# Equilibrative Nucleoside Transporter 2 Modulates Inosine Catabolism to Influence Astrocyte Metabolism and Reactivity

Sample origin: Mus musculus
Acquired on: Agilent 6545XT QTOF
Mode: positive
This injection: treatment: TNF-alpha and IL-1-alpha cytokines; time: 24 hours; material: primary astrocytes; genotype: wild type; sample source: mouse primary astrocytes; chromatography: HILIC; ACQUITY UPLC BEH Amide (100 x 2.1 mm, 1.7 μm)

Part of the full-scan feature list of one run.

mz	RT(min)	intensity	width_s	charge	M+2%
109.040	12.84	2.5e2	4	-	-
251.982	12.85	8.0e2	84	-	-
111.044	12.85	3.9e2	14	-	-
196.169	12.88	9.5e2	91	-	-
255.196	12.88	3.4e2	25	-	-
180.102	12.89	4.0e2	17	-	-
141.091	12.90	3.3e2	12	-	-
241.002	12.91	8.6e2	96	-	-
463.318	12.91	4.6e2	13	-	-
117.110	12.92	8.5e2	71	-	-
84.045	12.92	3.1e2	16	-	-
136.062	12.93	4.7e2	78	-	-
55.054	12.93	3.8e2	9	-	-
152.107	12.93	3.6e2	45	-	-
209.154	12.93	2.8e2	5	-	-
80.050	12.93	2.6e2	5	-	-
81.070	12.94	9.7e2	120	-	-
181.125	12.94	4.1e2	5	-	-
619.181	12.94	2.6e2	8	-	-
436.113	12.95	2.6e2	3	-	-
79.054	12.95	4.8e2	173	-	-
429.240	12.96	2.5e2	2	-	-
82.065	12.97	4.0e2	24	-	-
128.070	12.99	3.5e2	33	-	-
255.196	12.99	3.3e2	8	-	-
437.303	12.99	2.6e2	6	-	-
83.050	13.00	4.2e2	7	-	-
159.168	13.00	3.2e2	5	-	-
234.917	13.01	3.0e2	4	-	-
185.118	13.03	2.9e2	11	-	-
114.092	13.05	3.7e2	29	-	-
193.122	13.05	3.6e2	7	-	-
253.228	13.06	3.8e2	9	-	-
55.054	13.08	3.5e2	3	-	-
320.873	13.09	3.5e2	11	-	-
111.044	13.09	3.4e2	11	-	-
198.196	13.09	2.8e2	11	-	-
195.123	13.10	4.6e2	14	-	-
181.124	13.10	4.2e2	6	-	-
108.080	13.10	3.0e2	8	-	-
137.097	13.11	3.7e2	6	-	-
213.992	13.13	2.9e2	6	-	-
112.076	13.14	5.8e2	42	-	-
429.240	13.15	2.7e2	2	-	-
237.195	13.17	5.8e2	143	-	-
138.127	13.17	4.4e2	55	-	-
130.142	13.17	2.8e2	5	-	-
141.091	13.18	3.1e2	11	-	-
86.060	13.19	1.2e3	157	-	-
159.168	13.19	3.4e2	6	-	-
102.091	13.19	3.0e2	23	-	-
108.081	13.19	2.9e2	3	-	-
179.107	13.23	2.7e2	11	-	-
107.086	13.24	4.8e2	98	-	-
131.163	13.24	3.3e2	8	-	-
105.954	13.24	5.2e2	149	-	-
100.082	13.25	3.8e2	56	-	-
124.076	13.27	6.2e2	8	-	-
127.075	13.29	5.0e2	314	-	-
181.124	13.29	4.1e2	5	-	-
255.196	13.30	2.9e2	9	-	-
214.180	13.31	4.5e2	55	-	-
110.060	13.31	3.5e2	6	-	-
165.091	13.31	3.2e2	5	-	-
113.045	13.31	3.0e2	2	-	-
137.097	13.33	4.3e2	4	-	-
55.054	13.34	3.3e2	12	-	-
195.123	13.34	5.2e2	28	-	-
213.992	13.34	3.0e2	10	-	-
228.195	13.34	2.7e2	3	-	-
110.096	13.35	4.1e2	17	-	-
152.107	13.37	3.1e2	19	-	-
180.102	13.39	4.0e2	18	-	-
85.065	13.39	3.9e2	34	-	-
181.124	13.39	3.7e2	6	-	-
88.112	13.41	3.2e2	10	-	-
193.122	13.41	2.8e2	13	-	-
306.857	13.42	2.6e2	6	-	-
124.076	13.43	6.4e2	13	-	-
94.065	13.43	4.2e2	86	-	-
185.118	13.44	3.3e2	7	-	-
463.317	13.44	3.4e2	22	-	-
111.044	13.44	3.2e2	11	-	-
110.096	13.47	3.6e2	15	-	-
198.196	13.47	3.4e2	14	-	-
146.926	13.49	2.7e2	9	-	-
118.122	13.49	4.4e2	45	-	-
108.080	13.49	3.8e2	7	-	-
255.195	13.49	2.9e2	5	-	-
253.227	13.52	3.4e2	29	-	-
96.080	13.53	4.7e2	41	-	-
109.064	13.53	3.9e2	4	-	-
55.054	13.54	3.0e2	4	-	-
184.180	13.55	4.1e2	63	-	-
181.124	13.57	3.1e2	11	-	-
170.118	13.59	3.2e2	7	-	-
110.060	13.59	3.3e2	5	-	-
82.065	13.64	4.6e2	57	-	-
176.876	13.64	3.0e2	3	-	-
128.071	13.67	2.8e2	17	-	-
